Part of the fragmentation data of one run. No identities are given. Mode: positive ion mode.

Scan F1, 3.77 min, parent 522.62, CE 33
#1 164.17 3
#2 165.08 1
#3 192.02 15
#4 193.20 6
#5 226.24 3
#6 227.17 5
#7 254.15 2
#8 255.22 2
#9 311.40 3
#10 312.44 1
#11 313.31 4
#12 324.29 3
#13 325.24 3
#14 328.23 10
#15 329.29 100
#16 330.33 20
#17 331.33 6
#18 332.36 2
#19 342.46 1
#20 430.44 1
#21 457.30 2
#22 458.40 4
#23 459.40 2
#24 460.48 1
#25 502.69 2
#26 503.47 18
#27 504.46 42
#28 505.51 23

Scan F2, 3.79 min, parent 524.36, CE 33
#1 164.14 2
#2 165.10 3
#3 192.14 10
#4 193.07 12
#5 194.20 3
#6 227.35 5
#7 228.31 3
#8 255.23 2
#9 256.32 2
#10 311.31 3
#11 312.35 2
#12 313.37 3
#13 314.32 3
#14 324.32 2
#15 325.28 4
#16 326.24 3
#17 329.18 100
#18 330.14 69
#19 331.25 15
#20 332.25 6
#21 458.36 5
#22 459.44 5
#23 460.36 2
#24 461.48 2
#25 504.36 32
#26 505.35 65
#27 506.44 25
#28 507.51 4

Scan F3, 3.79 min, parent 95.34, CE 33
#1 93.89 99
#2 94.94 99
#3 95.84 100

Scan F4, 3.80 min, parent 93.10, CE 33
#1 73.97 1
#2 74.90 2
#3 92.86 100

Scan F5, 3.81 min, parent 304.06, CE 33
#1 110.99 2
#2 199.10 25
#3 271.00 4
#4 271.97 2
#5 285.26 4
#6 286.35 24
#7 286.98 100

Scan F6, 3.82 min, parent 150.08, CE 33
#1 122.06 4
#2 123.09 6
#3 130.00 2
#4 131.05 14
#5 131.98 18
#6 133.04 3
#7 148.09 1
#8 150.07 100

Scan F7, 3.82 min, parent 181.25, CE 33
#1 132.01 3
#2 133.05 63
#3 134.00 100
#4 135.01 29
#5 136.12 3
#6 148.99 3
#7 160.90 2
#8 161.93 3
#9 163.07 24
#10 164.01 6
#11 178.99 1

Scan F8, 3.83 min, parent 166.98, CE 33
#1 80.96 2
#2 93.01 1
#3 107.03 3
#4 111.01 1
#5 120.07 11
#6 120.99 16
#7 123.00 2
#8 125.03 1
#9 131.10 1
#10 133.97 5
#11 134.83 84
#12 135.97 2
#13 137.92 7
#14 138.98 6
#15 148.09 9
#16 149.09 27
#17 150.01 100
#18 152.86 8
#19 167.14 4

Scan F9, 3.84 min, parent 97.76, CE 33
#1 54.89 3
#2 68.91 2
#3 97.95 100

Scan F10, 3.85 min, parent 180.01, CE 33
#1 132.02 4
#2 132.99 17
#3 134.06 12
#4 135.07 2
#5 147.96 1
#6 150.91 2
#7 161.07 3
#8 162.14 3
#9 163.04 100

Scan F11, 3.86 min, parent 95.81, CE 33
#1 94.83 81
#2 95.88 100

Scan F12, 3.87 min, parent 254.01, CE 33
#1 149.00 4
#2 235.22 1
#3 236.95 100

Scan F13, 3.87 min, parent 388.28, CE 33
#1 121.01 1
#2 133.15 2
#3 148.96 2
#4 172.93 2
#5 175.06 2
#6 191.21 100
#7 208.90 23
#8 341.30 1
#9 350.83 1
#10 353.32 3
#11 355.18 11
#12 356.23 3
#13 359.33 1
#14 369.31 5
#15 370.15 9
#16 370.96 85

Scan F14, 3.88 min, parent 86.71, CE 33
#1 68.91 1
#2 86.93 100

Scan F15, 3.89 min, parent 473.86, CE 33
#1 185.11 15
#2 203.06 24
#3 213.26 11
#4 231.08 35
#5 265.01 23
#6 280.06 7
#7 281.89 8
#8 297.16 9
#9 352.75 8
#10 374.92 70
#11 391.45 21
#12 392.75 39
#13 393.46 100
#14 412.45 50
#15 413.39 31
#16 414.51 9
#17 415.43 8
#18 427.17 26
#19 428.13 11
#20 429.33 8
#21 440.56 11
#22 453.81 13
#23 454.62 66
#24 455.44 30
#25 456.48 18
#26 457.35 42
#27 458.40 32
#28 463.33 15

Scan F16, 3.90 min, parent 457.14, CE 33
#1 133.10 6
#2 136.95 1
#3 149.08 1
#4 173.17 1
#5 191.09 46
#6 209.17 17
#7 231.22 1
#8 335.19 2
#9 337.32 1
#10 377.27 2
#11 395.07 2
#12 403.20 6
#13 421.02 29
#14 439.16 100

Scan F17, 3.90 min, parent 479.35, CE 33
#1 231.11 2
#2 245.14 1
#3 271.15 2
#4 289.06 13
#5 290.27 1
#6 375.43 1
#7 393.32 9
#8 394.21 2
#9 417.30 3
#10 435.41 100
#11 436.37 22

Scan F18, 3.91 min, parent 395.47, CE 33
#1 142.98 4
#2 153.10 87
#3 185.08 54
#4 203.11 14
#5 214.71 9
#6 215.33 8
#7 233.18 100
#8 234.31 10
#9 245.17 3
#10 257.36 6
#11 265.09 23
#12 274.64 5
#13 275.24 89
#14 276.38 6
#15 279.16 4
#16 296.67 6
#17 305.27 11
#18 317.35 5
#19 333.06 7
#20 335.21 7
#21 359.25 11
#22 362.29 7
#23 363.35 5
#24 365.38 6
#25 376.64 16
#26 377.43 40
#27 378.45 9
#28 386.19 7

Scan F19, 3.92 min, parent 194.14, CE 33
#1 138.00 1
#2 165.14 4
#3 166.05 100
#4 167.08 13

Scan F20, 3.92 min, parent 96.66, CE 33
#1 95.87 78
#2 96.81 100

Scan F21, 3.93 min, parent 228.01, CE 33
#1 209.14 2
#2 211.04 100

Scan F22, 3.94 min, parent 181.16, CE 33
#1 132.00 4
#2 133.02 60
#3 133.96 100
#4 134.93 28
#5 136.00 3
#6 149.05 4
#7 160.76 3
#8 161.88 4
#9 163.04 23
#10 164.05 4

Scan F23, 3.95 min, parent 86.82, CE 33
#1 85.96 82
#2 86.89 100

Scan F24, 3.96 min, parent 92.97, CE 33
#1 60.86 2
#2 74.91 2
#3 92.96 100

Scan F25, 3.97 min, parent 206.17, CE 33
#1 149.00 1
#2 169.42 1
#3 170.05 6
#4 171.09 2
#5 173.91 2
#6 187.14 19
#7 188.96 100

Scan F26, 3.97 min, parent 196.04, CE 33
#1 134.06 1
#2 150.02 100
#3 162.91 7
#4 163.87 44
#5 177.08 2
#6 177.98 2
#7 178.94 2
#8 181.70 2

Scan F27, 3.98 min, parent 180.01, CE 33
#1 94.96 6
#2 123.04 1
#3 131.90 20
#4 133.00 82
#5 133.93 64
#6 135.06 8
#7 136.08 1
#8 137.08 2
#9 145.00 2
#10 146.92 3
#11 148.11 6
#12 151.08 6
#13 151.95 2
#14 159.84 1
#15 160.92 11
#16 162.07 16
#17 163.01 100
#18 180.13 2

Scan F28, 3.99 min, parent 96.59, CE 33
#1 68.94 1
#2 96.90 100

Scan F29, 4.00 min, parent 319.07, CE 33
#1 135.93 5
#2 138.52 5
#3 156.12 5
#4 167.21 7
#5 191.07 8
#6 203.19 5
#7 245.42 7
#8 256.83 14
#9 259.19 4
#10 261.15 9
#11 262.09 8
#12 272.21 19
#13 273.13 14
#14 274.42 14
#15 275.19 8
#16 283.27 13
#17 286.29 16
#18 287.16 18
#19 288.24 4
#20 290.19 9
#21 291.18 25
#22 293.28 5
#23 299.83 40
#24 300.46 47
#25 301.17 100
#26 302.40 33
#27 303.61 8
#28 316.46 7

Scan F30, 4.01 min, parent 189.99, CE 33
#1 155.19 5
#2 172.96 100

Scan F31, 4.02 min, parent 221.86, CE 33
#1 90.76 12
#2 124.90 6
#3 131.98 5
#4 134.02 7
#5 135.13 6
#6 136.96 8
#7 141.08 6
#8 151.15 9
#9 159.07 6
#10 160.85 13
#11 162.96 22
#12 165.12 22
#13 175.09 26
#14 175.99 20
#15 176.93 11
#16 178.07 26
#17 178.93 7
#18 185.05 12
#19 189.08 30
#20 190.14 27
#21 193.09 42
#22 194.09 13
#23 202.96 100
#24 204.12 76
#25 205.11 25
#26 206.17 8
#27 206.83 6
#28 207.96 8

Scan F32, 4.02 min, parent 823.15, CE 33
#1 506.47 18
#2 508.48 4
#3 536.38 20
#4 537.60 13
#5 538.37 100
#6 627.45 55
#7 628.53 21
#8 629.44 4
#9 641.43 3
#10 642.63 4
#11 643.44 17
#12 659.34 80
#13 660.45 34
#14 661.46 11
#15 666.37 8
#16 667.35 4
#17 698.31 34
#18 699.73 42
#19 700.37 13
#20 711.98 3
#21 772.70 3
#22 777.52 4
#23 789.20 17
#24 790.33 14
#25 791.34 13
#26 803.57 10
#27 804.60 14
#28 805.50 38

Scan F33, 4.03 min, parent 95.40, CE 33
#1 93.99 11
#2 94.92 100
#3 95.82 91

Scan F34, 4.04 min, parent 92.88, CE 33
#1 60.84 1
#2 64.08 1
#3 73.97 1
#4 90.84 2
#5 92.95 100

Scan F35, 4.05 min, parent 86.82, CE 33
#1 68.88 1
#2 86.96 100

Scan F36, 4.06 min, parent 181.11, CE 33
#1 131.93 3
#2 133.00 61
#3 133.95 100
#4 134.94 23
#5 136.06 1
#6 148.99 4
#7 160.77 3
#8 161.91 5
#9 163.04 23
#10 163.94 2

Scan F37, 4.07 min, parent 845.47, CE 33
#1 541.34 2
#2 542.44 3
#3 650.43 3
#4 651.45 1
#5 690.53 17
#6 691.51 6
#7 722.48 17
#8 723.51 5
#9 769.27 1
#10 811.50 3
#11 813.44 100
#12 814.45 28
#13 827.53 3
#14 828.64 1

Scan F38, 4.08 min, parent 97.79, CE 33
#1 54.91 2
#2 68.89 4
#3 97.87 100

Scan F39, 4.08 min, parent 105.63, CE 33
#1 60.05 3
#2 72.92 3
#3 87.04 3
#4 87.99 8
#5 88.92 2
#6 105.94 100

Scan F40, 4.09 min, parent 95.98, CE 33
#1 66.92 1
#2 95.87 100

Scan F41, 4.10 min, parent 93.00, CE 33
#1 60.83 1
#2 74.97 1
#3 92.98 100

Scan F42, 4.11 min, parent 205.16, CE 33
#1 148.84 4
#2 169.17 11
#3 170.05 26
#4 172.90 1
#5 174.04 2
#6 186.13 46
#7 187.01 100
#8 188.03 6

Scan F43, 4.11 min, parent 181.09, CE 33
#1 124.89 2
#2 133.02 5
#3 133.97 8
#4 135.04 2
#5 163.05 100

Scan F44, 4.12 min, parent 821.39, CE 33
#1 285.28 2
#2 303.31 6
#3 476.45 1
#4 494.39 2
#5 506.22 1
#6 583.46 5
#7 599.25 1
#8 627.34 42
#9 641.52 26
#10 659.23 100
#11 789.53 5
#12 803.47 26

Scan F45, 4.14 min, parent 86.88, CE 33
#1 68.91 1
#2 86.91 100

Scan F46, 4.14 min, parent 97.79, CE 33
#1 54.93 2
#2 68.82 2
#3 97.81 100

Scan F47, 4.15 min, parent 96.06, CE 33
#1 95.02 61
#2 95.93 100

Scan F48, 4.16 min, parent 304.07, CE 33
#1 110.97 1
#2 199.06 22
#3 257.15 1
#4 258.19 2
#5 271.01 1
#6 272.03 1
#7 285.13 5
#8 286.16 12
#9 286.85 100

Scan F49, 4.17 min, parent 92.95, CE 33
#1 60.74 5
#2 74.21 1
#3 74.90 1
#4 92.89 100

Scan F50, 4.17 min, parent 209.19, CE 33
#1 109.06 29
#2 122.90 6
#3 134.97 13
#4 152.85 12
#5 173.22 7
#6 191.05 100

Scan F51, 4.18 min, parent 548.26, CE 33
#1 369.34 2
#2 385.34 1
#3 387.47 2
#4 414.10 2
#5 529.13 1
#6 530.42 18
#7 531.25 100

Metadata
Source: Nicotiana tabacum
Strain: White Burley
Material: leaf
Method: LC-MS positive ion mode, Thermo LTQ
Title: M-CMV infected Nicotiana tabacum
Repository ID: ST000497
